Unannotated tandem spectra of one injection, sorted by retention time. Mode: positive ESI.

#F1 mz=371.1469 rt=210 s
371.1501   100%, 342.1096   58%, 181.0616   29%, 148.0149   25%, 134.0975   23%, 210.0750   23%, 272.0353   23%, 167.0656   23%, 255.0993   23%, 287.0708   22%, 237.0950   21%, 350.1121   21%, 355.1532   20%, 141.0886   20%, 196.0022   19%, 216.1304   17%, 320.0558   17%, 369.2050   17%, 288.1617   17%, 298.0694   17%, 351.1936   17%, 281.0862   15%

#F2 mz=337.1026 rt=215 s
337.0984   100%, 335.1841   34%, 291.1236   32%, 275.1147   31%, 211.0862   30%, 225.1071   27%, 291.1473   26%, 155.1070   25%, 284.1156   24%, 318.3903   24%, 319.2010   24%, 195.0385   21%, 220.9405   21%, 302.9019   20%, 319.2401   20%, 107.0877   18%, 225.1340   18%, 109.0565   17%, 325.0915   16%, 224.9428   14%, 151.0711   12%, 335.2376   12%

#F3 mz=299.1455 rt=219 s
299.1458   100%, 166.0428   30%, 117.0597   27%, 287.0609   25%, 223.0268   24%, 275.0987   24%, 184.0592   23%, 210.0693   23%, 169.0821   22%, 174.1063   21%, 223.1012   21%, 279.1498   19%, 225.0956   18%, 203.8696   17%, 218.8678   17%, 276.9515   17%, 214.0918   15%, 281.1732   15%, 212.0802   14%, 274.8972   14%, 278.1592   14%, 161.0942   13%

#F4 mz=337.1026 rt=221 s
337.1047   100%, 131.0523   35%, 283.0759   31%, 254.8763   30%, 300.1630   29%, 178.0831   27%, 113.0677   26%, 235.0110   26%, 335.2084   26%, 329.1362   25%, 229.0774   24%, 335.1756   23%, 267.1075   22%, 242.0170   21%, 274.8934   21%, 254.1456   20%, 322.9978   20%, 319.1938   19%, 233.1220   18%, 265.0772   18%, 95.0854   18%, 195.1025   18%

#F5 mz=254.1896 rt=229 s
254.1864   100%, 224.1451   24%, 107.0835   20%, 233.0975   18%, 232.1135   17%, 216.9446   14%, 225.1398   14%, 140.0636   13%, 212.1405   13%, 111.0747   12%, 235.0841   12%, 238.1813   12%, 243.2049   12%, 237.9477   11%, 235.1330   10%, 198.9150   10%, 225.9533   10%, 252.1082   9%, 165.0840   9%, 234.9512   8%, 141.1640   7%

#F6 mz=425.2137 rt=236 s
425.2163   100%, 99.0447   19%, 320.1092   18%, 360.0072   18%, 275.1976   17%, 189.0475   15%, 313.0792   15%, 410.2111   15%, 191.1012   15%, 310.2560   15%, 339.1031   15%, 378.0242   15%, 166.0940   14%, 225.0954   14%, 306.0923   14%, 407.2077   14%, 405.0325   13%, 145.0714   13%, 225.0595   13%, 357.0885   13%, 423.2230   13%, 231.1380   12%

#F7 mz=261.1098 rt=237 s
261.1107   100%, 213.0730   30%, 184.0753   29%, 162.0611   28%, 246.1397   25%, 242.0917   24%, 145.0762   23%, 170.0518   23%, 198.0764   23%, 243.0513   23%, 249.1514   23%, 188.0794   22%, 227.0657   22%, 205.0598   21%, 174.0799   20%, 163.0768   18%, 197.1218   17%, 243.1060   16%, 217.9964   15%

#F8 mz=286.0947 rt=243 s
263.0792   100%, 227.0565   33%, 286.0943   26%, 264.0835   24%, 246.0739   20%, 245.0685   19%, 281.0790   16%, 239.1999   14%, 265.0873   13%, 282.1052   13%, 147.1173   12%, 231.0409   12%, 217.0534   10%, 241.1195   10%, 239.0906   10%, 255.0704   10%, 268.0850   9%, 201.0809   8%, 163.0868   8%, 229.0685   8%, 209.0485   7%, 219.0826   7%

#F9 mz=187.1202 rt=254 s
187.1201   100%, 177.0828   18%, 113.0629   14%, 144.0251   13%, 99.9465   11%, 163.0182   11%, 126.0223   5%

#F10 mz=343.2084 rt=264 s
343.2075   100%, 334.8842   27%, 124.0404   23%, 179.0439   21%, 251.1009   19%, 289.0547   19%, 240.2360   18%, 249.0381   18%, 253.1119   18%, 282.1722   18%, 163.1479   16%, 233.0857   16%, 125.0583   14%, 165.0689   14%, 209.0428   13%, 298.1724   13%, 312.8359   13%, 263.0806   12%, 79.0545   11%, 341.1708   11%, 296.9872   11%

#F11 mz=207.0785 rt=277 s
207.0784   100%, 100.9925   24%, 195.0694   24%, 145.0115   23%, 139.0194   18%, 181.0402   18%, 119.0003   17%, 170.8969   17%, 113.0587   15%, 179.0281   13%, 106.0394   12%, 153.0924   12%, 189.0448   12%, 180.9946   11%, 191.1590   4%

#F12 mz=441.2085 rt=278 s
441.2111   100%, 283.3548   3%, 349.9933   3%, 439.2591   3%, 181.0296   3%, 200.9938   3%, 229.1353   3%, 381.1986   3%, 421.3295   3%, 95.0915   3%, 283.1604   3%, 364.1153   3%, 223.1310   3%, 356.1751   2%, 419.7286   2%, 289.1872   2%, 85.0701   2%, 357.1153   2%, 397.1957   2%, 170.1118   2%, 227.1350   2%, 439.2233   2%

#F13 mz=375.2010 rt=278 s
113.0597   100%, 373.2166   37%, 312.0515   26%, 327.1169   26%, 191.0959   24%, 233.1195   24%, 112.9614   23%, 273.9770   22%, 251.1423   21%, 285.1107   21%, 105.0717   21%, 293.1256   21%, 366.1588   21%, 211.0896   20%, 337.1518   18%, 365.4351   18%, 323.1060   18%, 333.1996   16%, 231.1746   15%, 318.0357   15%, 225.1076   14%, 113.1245   13%

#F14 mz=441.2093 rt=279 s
441.2113   100%, 423.3300   30%, 424.1704   25%, 97.1040   22%, 439.2415   22%, 139.1179   20%, 345.1698   20%, 117.0875   19%, 298.1758   19%, 327.1343   18%, 135.0770   17%, 203.0541   17%, 167.0294   16%, 255.8822   16%, 289.1969   16%, 312.8430   16%, 337.1073   16%, 203.1307   14%, 357.1787   14%, 436.7847   14%, 347.2077   13%, 221.1301   13%

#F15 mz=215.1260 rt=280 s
105.0545   100%, 123.0648   57%, 193.9441   26%, 207.0777   26%, 174.9767   17%, 167.0266   17%, 172.9489   14%, 179.1010   13%, 167.1090   11%, 105.0836   9%

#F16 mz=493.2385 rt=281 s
493.2440   100%, 249.1051   46%, 151.0709   38%, 313.1138   33%, 404.0103   33%, 227.1343   32%, 287.0972   29%, 491.2855   29%, 491.2505   29%, 256.8958   28%, 293.1861   28%, 274.1343   27%, 327.0510   27%, 401.1534   27%, 387.0089   26%, 269.1095   24%, 228.0596   24%, 449.8788   24%, 291.1573   23%, 343.3255   23%, 181.1014   22%, 271.1191   22%

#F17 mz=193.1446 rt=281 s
83.0720   100%, 176.9818   47%, 84.0792   40%, 138.1242   29%, 110.0965   27%, 177.0613   20%, 82.0652   19%, 137.8171   16%, 171.0372   15%, 174.9530   15%, 99.0445   13%, 95.0834   11%, 138.0744   10%

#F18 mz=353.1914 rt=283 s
353.1915   100%, 167.1070   20%, 174.0644   19%, 351.1743   17%, 322.1725   16%, 335.2202   16%, 331.2178   15%, 155.0355   15%, 351.2115   15%, 335.9864   14%, 319.2231   13%, 149.0977   13%, 190.9225   13%, 217.1214   13%, 341.0317   13%, 345.1298   13%, 350.6755   13%, 220.0776   12%, 195.1002   12%, 264.1352   12%, 290.9137   12%, 337.3786   12%

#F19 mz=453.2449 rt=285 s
453.2483   100%, 123.0437   28%, 451.2346   27%, 451.2679   26%, 305.8841   25%, 409.4501   23%, 265.1462   21%, 309.1563   21%, 365.0397   19%, 240.9317   18%, 433.2664   18%, 437.2689   18%, 184.0838   17%, 289.1842   16%, 360.8210   16%, 377.0616   16%, 424.8323   16%, 432.0003   16%, 227.1293   16%, 139.0408   15%, 275.0959   15%, 209.0463   15%

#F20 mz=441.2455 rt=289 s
441.2472   100%, 233.0921   37%, 277.1935   33%, 213.0441   30%, 199.0335   29%, 157.0854   28%, 370.1363   27%, 421.1699   25%, 258.2197   24%, 316.1419   24%, 182.9962   23%, 257.1424   23%, 399.2223   23%, 257.0466   22%, 426.2941   22%, 239.1295   21%, 271.1264   21%, 282.3264   21%, 377.1732   18%, 264.8864   17%, 292.1171   17%, 153.0950   16%

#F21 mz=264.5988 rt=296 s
133.0637   100%, 244.0895   32%, 237.0072   27%, 253.1945   21%, 239.0401   20%, 134.0768   19%, 143.0030   19%, 105.0696   16%, 234.0141   16%, 241.0549   15%, 173.0136   14%, 112.9889   13%, 233.0480   13%, 234.0446   13%, 121.0599   13%, 134.9568   13%, 227.0628   13%, 253.0955   13%, 198.9660   12%, 247.0780   12%, 262.0224   12%, 203.0174   12%

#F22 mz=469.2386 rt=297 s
469.2386   100%, 446.6711   35%, 109.1066   35%, 403.8271   35%, 467.3002   33%, 467.2530   32%, 467.5197   32%, 293.0810   30%, 197.0716   29%, 322.1542   29%, 369.1942   29%, 371.1637   27%, 295.1575   27%, 344.1466   27%, 275.1415   26%, 351.1675   26%, 245.0693   24%, 381.0389   23%, 157.0778   21%, 303.9743   21%, 379.2799   21%, 313.8761   20%

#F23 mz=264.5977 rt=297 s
133.0670   100%, 98.9780   55%, 253.0902   26%, 134.0699   24%, 117.9966   22%, 233.0615   20%, 200.0855   20%, 218.9413   20%, 133.9823   19%, 135.0748   19%, 137.0540   19%, 149.0100   19%, 262.0643   19%, 151.0517   18%, 247.2439   18%, 119.0807   17%, 222.0374   17%, 243.0531   17%, 249.1483   17%, 146.9170   9%

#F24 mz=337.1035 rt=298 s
337.1019   100%, 263.8825   29%, 246.0460   27%, 99.9904   24%, 335.2202   24%, 301.0819   22%, 279.0765   22%, 231.0048   18%, 335.1730   17%, 192.1129   16%, 277.0574   15%, 320.1877   14%, 325.1637   13%, 289.1361   12%, 291.2259   12%, 335.2526   12%, 124.9960   4%

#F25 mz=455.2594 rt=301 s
455.2599   100%, 295.1538   26%, 362.1337   18%, 397.1593   17%, 239.1262   17%, 453.2256   17%, 240.1248   16%, 209.0859   15%, 230.0673   15%, 237.0948   15%, 269.1359   14%, 218.1433   14%, 279.0197   14%, 369.1556   14%, 225.1245   13%, 332.8573   13%, 353.2676   13%, 383.2107   13%, 221.8592   12%, 440.2627   12%, 453.2407   12%, 83.0850   12%

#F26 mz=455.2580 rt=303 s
455.2640   100%, 239.1233   26%, 371.3710   20%, 342.8801   18%, 453.7193   17%, 264.8378   16%, 446.9912   16%, 151.0713   15%, 207.1413   14%, 225.1703   14%, 193.0941   14%, 253.0805   14%, 337.2430   14%, 235.1305   12%, 296.1644   12%, 450.7209   12%, 243.1776   12%, 303.1243   12%, 329.1621   12%, 217.1420   11%, 295.1489   11%, 453.2661   11%

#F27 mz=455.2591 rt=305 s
455.2627   100%, 453.1905   53%, 413.2216   12%, 395.1896   10%, 317.3575   9%, 452.7567   9%, 127.1134   8%, 321.2327   8%, 376.8752   8%, 140.0568   8%, 338.9016   8%, 347.1746   8%, 365.1912   8%, 368.9302   8%, 406.1997   8%, 414.1695   8%, 435.9156   8%, 436.3273   7%, 137.0563   7%, 231.1380   7%, 275.1448   7%, 392.4074   7%

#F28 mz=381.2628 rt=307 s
381.2606   100%, 374.0431   28%, 363.2758   26%, 374.2626   26%, 96.0220   25%, 365.2827   24%, 163.1176   23%, 281.0997   23%, 352.1536   23%, 379.2529   23%, 265.8564   20%, 231.0957   20%, 376.1799   20%, 379.2258   20%, 239.1110   19%, 336.1504   19%, 171.1027   18%, 85.0150   18%, 139.0711   18%, 169.1235   17%, 369.2289   15%, 379.1814   15%

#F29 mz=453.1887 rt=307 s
436.3401   100%, 239.1356   97%, 276.1269   94%, 451.2115   91%, 453.1946   91%, 423.1708   88%, 183.0932   85%, 310.0564   85%, 247.0844   79%, 241.1261   76%, 279.2164   73%, 301.1409   73%, 418.8395   70%, 435.2384   70%, 259.2191   67%, 312.1041   67%, 450.8732   67%, 308.9107   64%, 451.2702   64%, 285.0971   61%, 320.0952   61%, 360.2494   61%

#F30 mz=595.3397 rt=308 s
387.2389   100%, 593.3304   92%, 557.3472   88%, 346.2107   83%, 457.8732   83%, 389.1677   71%, 267.8539   69%, 297.1385   67%, 337.8101   67%, 593.3669   67%, 409.2141   60%, 285.1308   58%, 309.1278   58%, 522.4341   58%, 576.3545   58%, 592.3802   58%, 593.4171   58%, 95.0506   56%, 321.2400   56%, 576.9044   56%, 192.1268   54%, 437.2212   54%

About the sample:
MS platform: maXis
This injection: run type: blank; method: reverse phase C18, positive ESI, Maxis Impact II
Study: Lululemon clothes study
